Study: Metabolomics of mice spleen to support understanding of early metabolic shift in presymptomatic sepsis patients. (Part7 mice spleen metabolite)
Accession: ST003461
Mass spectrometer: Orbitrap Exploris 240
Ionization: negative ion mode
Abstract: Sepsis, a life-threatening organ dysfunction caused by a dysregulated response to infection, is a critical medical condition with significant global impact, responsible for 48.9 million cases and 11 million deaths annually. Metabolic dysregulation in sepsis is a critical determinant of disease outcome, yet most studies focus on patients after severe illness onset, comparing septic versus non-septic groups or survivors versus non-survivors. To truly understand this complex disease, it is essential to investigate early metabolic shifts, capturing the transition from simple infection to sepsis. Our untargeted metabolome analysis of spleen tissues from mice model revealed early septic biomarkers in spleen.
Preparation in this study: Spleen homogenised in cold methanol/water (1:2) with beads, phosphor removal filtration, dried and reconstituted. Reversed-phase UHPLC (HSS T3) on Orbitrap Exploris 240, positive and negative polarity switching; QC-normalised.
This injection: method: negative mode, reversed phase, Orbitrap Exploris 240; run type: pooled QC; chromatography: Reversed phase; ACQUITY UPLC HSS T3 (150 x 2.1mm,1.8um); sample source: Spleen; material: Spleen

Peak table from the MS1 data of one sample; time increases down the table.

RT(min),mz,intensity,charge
3.83,445.188,1.3e5,-
3.83,273.015,1.2e5,-
3.83,267.986,8.6e4,-
3.83,287.987,7.8e4,-
3.83,255.960,7.7e4,-
3.83,681.971,6.8e4,1
3.84,276.018,4.2e5,1
3.84,231.020,3.9e5,-
3.84,264.981,3.6e5,-
3.84,316.109,3.0e5,1
3.84,474.092,2.8e5,1
3.84,265.989,2.6e5,-
3.84,342.997,2.4e5,-
3.84,433.948,2.2e5,1
3.84,220.991,1.7e5,-
3.84,491.194,1.6e5,-
3.84,254.952,1.5e5,-
3.84,321.015,1.5e5,1
3.84,358.103,1.2e5,-
3.84,389.003,1.2e5,1
3.84,266.978,1.1e5,-
3.84,256.948,8.4e4,-
3.84,421.948,8.1e4,-
3.84,332.969,7.6e4,-
3.84,213.918,7.1e4,-
3.84,377.089,7.1e4,-
3.84,292.000,6.0e4,-
3.85,392.945,7.4e4,-
3.86,158.908,6.4e4,-
3.90,205.840,4.8e5,-
3.90,129.936,3.5e5,-
3.90,116.928,2.7e5,-
3.90,161.850,2.0e5,-
3.90,187.874,1.9e5,-
3.90,163.847,1.9e5,-
3.90,209.834,1.7e5,-
3.90,144.923,1.7e5,-
3.90,173.926,1.4e5,-
3.90,238.875,1.2e5,-
3.90,119.907,1.2e5,-
3.90,189.871,1.2e5,-
3.90,85.947,1.1e5,-
3.90,213.873,1.1e5,-
3.90,293.885,1.1e5,-
3.90,265.890,9.9e4,-
3.90,143.884,9.2e4,-
3.90,101.934,7.2e4,-
3.90,210.880,6.7e4,-
3.90,165.844,6.7e4,-
3.90,283.856,6.1e4,-
3.90,145.881,5.8e4,-
3.91,242.887,5.7e4,-
3.94,102.934,7.6e4,-
3.95,656.715,9.3e4,1
3.96,496.790,5.8e4,-
3.98,133.907,1.1e5,-
3.98,275.919,8.4e4,-
3.99,116.929,2.2e5,-
4.00,294.110,1.2e5,1
4.02,380.224,4.8e5,1
4.02,286.081,2.5e5,-
4.02,162.839,2.4e5,-
4.02,136.910,1.8e5,-
4.02,126.881,1.7e5,-
4.02,353.060,1.5e5,1
4.02,444.011,1.4e5,1
4.02,276.052,1.2e5,-
4.02,128.878,1.2e5,-
4.02,606.945,1.0e5,1
4.02,189.040,1.0e5,-
4.02,399.065,9.8e4,1
4.02,265.015,8.9e4,-
4.02,294.088,8.4e4,-
4.02,283.077,7.8e4,-
4.02,231.054,6.1e4,-
4.02,153.900,5.7e4,-
4.02,403.008,5.5e4,-
4.04,426.230,3.2e5,1
4.04,89.024,2.8e5,-
4.04,275.044,2.7e5,-
4.04,331.078,1.9e5,-
4.04,332.031,1.8e5,1
4.04,241.083,1.7e5,-
4.04,494.218,1.7e5,1
4.04,284.066,1.5e5,-
4.04,427.183,1.4e5,-
4.04,322.003,1.4e5,1
4.04,379.218,1.4e5,-
4.04,425.224,9.3e4,-
4.04,164.836,8.6e4,-
4.04,277.041,8.0e4,-
4.04,336.235,7.7e4,-
4.04,187.861,7.5e4,-
4.04,298.050,6.3e4,-
4.04,448.212,6.2e4,-
4.04,339.838,6.0e4,-
4.04,267.012,5.9e4,-
4.04,182.897,5.9e4,-
4.06,311.974,6.4e4,-
4.07,123.902,1.9e5,-
4.07,162.893,6.2e4,-
4.08,238.875,1.0e5,-
4.08,221.842,9.9e4,-
4.08,255.822,5.7e4,-
4.11,100.934,2.4e5,-
4.11,116.929,2.4e5,-
4.11,219.863,1.9e5,-
4.11,161.850,1.7e5,-
4.11,163.847,1.6e5,-
4.11,189.871,1.3e5,-
4.11,293.885,1.2e5,-
4.11,303.913,9.6e4,-
4.11,91.912,8.7e4,-
4.11,265.890,8.4e4,-
4.11,248.904,7.8e4,-
4.11,352.854,6.8e4,-
4.11,220.909,6.6e4,-
4.11,242.887,6.2e4,-
4.11,283.856,5.6e4,-
4.12,163.941,2.3e5,-
4.12,252.916,8.0e4,-
4.12,205.936,5.7e4,-
4.14,342.997,2.2e5,-
4.14,143.935,1.7e5,-
4.14,101.941,1.7e5,-
4.14,596.882,1.6e5,1
4.14,389.003,1.5e5,-
4.14,213.918,8.0e4,-
4.14,292.000,7.3e4,-
4.16,264.981,3.5e5,-
4.16,321.015,2.9e5,-
4.16,273.015,1.4e5,-
4.16,166.051,1.3e5,-
4.16,266.978,1.1e5,-
4.16,254.952,1.0e5,-
4.16,392.945,8.6e4,-
4.16,370.162,7.2e4,-
4.16,256.949,5.8e4,-
4.17,89.024,3.3e5,-
4.17,377.089,9.7e4,-
4.17,475.095,9.2e4,1
4.17,578.190,5.7e4,-
4.18,507.037,1.3e5,-
4.18,222.988,1.0e5,-
4.18,387.943,9.4e4,-
4.18,230.012,7.6e4,1
4.18,693.210,6.2e4,1
4.18,429.091,6.0e4,-
4.18,807.302,5.8e4,1
4.18,246.056,5.5e4,-
4.19,433.948,4.8e5,1
4.19,284.026,4.4e5,1
4.19,852.300,3.7e5,1
4.19,377.151,3.2e5,1
4.19,220.991,3.1e5,-
4.19,559.181,2.5e5,1
4.19,404.109,2.0e5,1
4.19,363.107,2.0e5,1
4.19,519.038,1.8e5,1
4.19,317.021,1.7e5,1
4.19,130.087,1.7e5,-
4.19,489.199,1.6e5,-
4.19,481.165,1.6e5,1
4.19,306.080,1.6e5,1
4.19,462.240,1.4e5,1
4.19,937.389,1.3e5,1
4.19,608.121,1.2e5,1
4.19,103.920,1.2e5,-
4.19,369.114,1.1e5,-
4.19,401.198,1.0e5,-
4.19,508.184,1.0e5,1
4.19,396.076,9.4e4,-
4.19,213.010,9.1e4,-
4.19,767.061,8.9e4,1
4.19,229.025,8.9e4,-
4.19,722.213,8.6e4,1
4.19,314.114,8.2e4,-
4.19,314.094,8.0e4,-
4.19,842.271,7.8e4,1
4.19,443.193,7.2e4,-
4.19,256.031,6.5e4,-
4.19,523.032,6.1e4,-
4.19,571.132,5.8e4,-
4.20,232.028,1.9e5,-
4.20,421.948,1.4e5,1
4.20,681.971,1.3e5,1
4.20,89.941,1.2e5,-
4.20,274.023,1.1e5,-
4.20,248.023,1.1e5,-
4.20,344.006,9.4e4,-
4.20,87.925,8.8e4,-
4.20,373.076,7.9e4,1
4.20,217.004,7.1e4,-
4.20,592.126,6.5e4,-
4.20,637.124,6.0e4,-
4.21,219.081,4.2e5,1
4.21,403.087,2.4e5,1
4.21,255.960,1.7e5,-
4.21,419.082,1.1e5,-
4.21,257.957,1.1e5,-
4.21,219.983,1.0e5,-
4.21,288.995,8.3e4,-
4.21,293.008,6.7e4,-
4.22,474.092,4.2e5,-
4.22,235.076,2.8e5,1
4.22,428.086,2.5e5,-
4.22,317.998,1.7e5,1
4.22,333.977,6.3e4,-
4.22,232.022,5.5e4,-
4.23,447.131,1.8e5,1
4.23,349.868,1.3e5,1
4.23,307.969,1.2e5,-
4.23,389.003,1.1e5,-
4.23,287.987,7.4e4,-
4.23,332.968,6.5e4,-
4.23,532.220,6.1e4,-
4.23,213.918,5.5e4,-
4.24,342.997,2.4e5,-
4.24,362.042,2.0e5,1
4.24,187.109,7.1e4,-
4.26,352.013,1.5e5,-
4.26,341.984,1.1e5,-
4.26,343.981,6.7e4,-
4.27,360.062,1.8e5,1
4.27,350.033,7.4e4,-
4.27,365.042,5.8e4,1
4.28,130.051,4.0e5,1
4.28,274.973,3.6e5,1
4.28,234.956,1.8e5,-
4.28,279.954,1.5e5,-
4.28,88.040,1.2e5,-
4.28,325.959,9.1e4,-
4.28,136.028,7.3e4,-
4.28,310.950,7.0e4,-
4.28,470.920,6.1e4,-
4.28,516.925,5.8e4,-
4.28,615.330,5.5e4,-
4.29,89.024,3.3e5,-
4.29,264.945,1.6e5,-
4.29,587.353,1.6e5,-
4.29,380.886,7.5e4,-
4.29,266.942,6.1e4,-
4.30,117.019,1.5e5,-
4.30,173.093,9.6e4,-
4.31,197.902,2.8e5,-
4.31,217.083,2.1e5,-
4.31,163.941,1.6e5,-
4.31,233.930,1.6e5,-
4.31,179.936,1.1e5,-
4.31,223.902,8.9e4,-
4.31,248.904,8.2e4,-
4.31,153.913,7.7e4,-
4.31,133.907,7.5e4,-
4.31,238.875,7.1e4,-
4.31,185.057,6.8e4,-
4.33,229.874,2.3e5,-
4.33,239.903,1.9e5,-
4.33,808.419,1.3e5,1
4.33,180.973,1.0e5,-
4.33,511.793,1.0e5,1
4.33,199.899,9.1e4,-
4.33,303.913,6.8e4,-
4.34,307.856,1.3e5,-
4.34,257.914,9.9e4,-
4.34,256.956,9.2e4,-
4.34,134.988,9.0e4,-
4.34,248.887,7.7e4,-
4.34,231.871,7.4e4,-
4.34,182.897,6.3e4,-
4.35,336.859,2.0e5,1
4.35,207.837,1.9e5,-
4.35,205.840,1.8e5,-
4.35,180.900,1.8e5,-
4.35,155.874,1.5e5,-
4.35,219.845,1.5e5,-
4.35,128.878,1.2e5,-
4.35,172.868,1.1e5,-
4.35,183.848,9.1e4,-
4.35,187.861,8.9e4,-
4.35,136.863,8.4e4,-
4.35,219.863,7.9e4,-
4.35,163.847,7.4e4,-
4.35,238.858,7.3e4,-
4.35,326.830,7.0e4,-
4.35,185.845,6.8e4,-
4.35,161.850,6.5e4,-
4.35,138.907,6.3e4,-
4.35,129.867,5.9e4,-
4.35,209.834,5.9e4,-
4.35,189.858,5.9e4,-
4.35,197.808,5.8e4,-
4.35,197.890,5.7e4,-
4.36,162.839,3.4e5,-
4.36,160.842,3.3e5,-
4.36,132.868,2.7e5,-
4.36,134.865,2.2e5,-
4.36,136.910,1.9e5,-
4.36,126.881,1.8e5,-
4.36,170.871,1.5e5,-
4.36,164.836,1.1e5,-
4.36,221.843,9.7e4,-
4.36,157.872,9.4e4,-
4.36,343.235,9.2e4,-
4.36,465.787,7.0e4,-
4.37,395.241,3.2e5,1
4.38,341.984,3.3e5,1
4.38,371.006,3.1e5,-
4.38,352.013,2.5e5,-
4.38,407.009,1.4e5,-
4.38,137.036,1.1e5,-
4.38,354.010,8.2e4,-
4.38,396.980,7.2e4,-
4.39,362.042,2.9e5,-
4.39,315.204,2.3e5,-
4.39,340.076,1.9e5,-
4.39,376.079,1.7e5,-
4.39,524.135,1.4e5,-
4.39,264.057,8.8e4,-
4.39,362.012,8.6e4,-
4.39,118.993,6.3e4,-
4.39,401.215,6.3e4,-
4.40,331.112,4.8e5,1
4.40,480.214,3.9e5,-
4.40,345.214,2.7e5,-
4.40,497.110,2.3e5,-
4.40,232.931,2.2e5,1
4.40,358.047,1.9e5,-
4.40,191.020,1.8e5,-
4.40,317.044,1.6e5,1
4.40,488.158,1.3e5,-
4.40,218.117,1.3e5,-
4.40,220.129,1.3e5,-
4.40,307.015,1.3e5,-
4.40,452.113,1.1e5,-
4.40,487.082,1.0e5,-
4.40,229.937,1.0e5,-
4.40,185.947,8.9e4,-
4.40,243.099,7.1e4,-
4.40,381.091,6.3e4,-
4.40,245.060,6.1e4,-
4.40,169.098,6.0e4,-
4.40,189.940,5.8e4,-
4.41,325.997,4.4e5,1
4.41,89.024,3.6e5,-
4.41,215.104,3.3e5,1
4.41,461.065,3.0e5,1
4.41,506.063,2.6e5,1
4.41,460.057,1.9e5,-
4.41,367.000,1.8e5,-
4.41,483.928,1.7e5,1
4.41,188.941,1.6e5,1
4.41,305.939,1.2e5,-
4.41,451.037,1.1e5,-
4.41,157.931,9.8e4,-
4.41,334.005,8.8e4,-
4.41,143.952,8.0e4,-
4.41,307.937,7.2e4,-
4.41,299.919,6.8e4,-
4.41,437.922,6.1e4,-
4.41,425.922,5.8e4,-
4.41,280.999,5.8e4,-
4.41,175.942,5.7e4,-
4.43,302.136,2.7e5,-
4.43,323.113,2.2e5,-
4.43,315.968,1.3e5,-
4.43,370.994,8.4e4,-
4.44,359.230,9.5e4,-
4.44,401.129,7.2e4,-
4.45,349.988,4.4e5,1
4.45,231.099,3.9e5,1
4.45,339.959,2.6e5,-
4.45,213.088,2.0e5,-
4.45,329.930,1.3e5,-
4.45,331.927,8.7e4,-
4.45,341.956,8.2e4,-
4.45,731.884,7.9e4,-
4.45,303.982,7.6e4,-
4.45,304.990,6.7e4,-
4.45,294.961,6.6e4,-
4.45,116.072,5.5e4,-
4.46,653.317,3.8e5,1
4.46,316.036,2.4e5,-
4.46,217.083,1.7e5,-
4.46,173.093,1.4e5,-
4.47,364.003,4.7e5,1
4.47,353.974,3.2e5,-
4.47,306.008,2.1e5,-
4.47,343.946,1.6e5,-
4.47,355.971,1.2e5,-
4.47,345.943,1.0e5,-
4.47,274.105,8.8e4,-
4.47,317.998,8.2e4,-
4.47,308.977,8.2e4,-
4.47,343.210,6.8e4,-
4.47,319.006,6.6e4,-
4.47,408.087,6.5e4,-
4.47,526.096,6.3e4,-
4.47,344.953,5.7e4,-
4.48,136.910,1.8e5,-
4.48,180.900,1.5e5,-
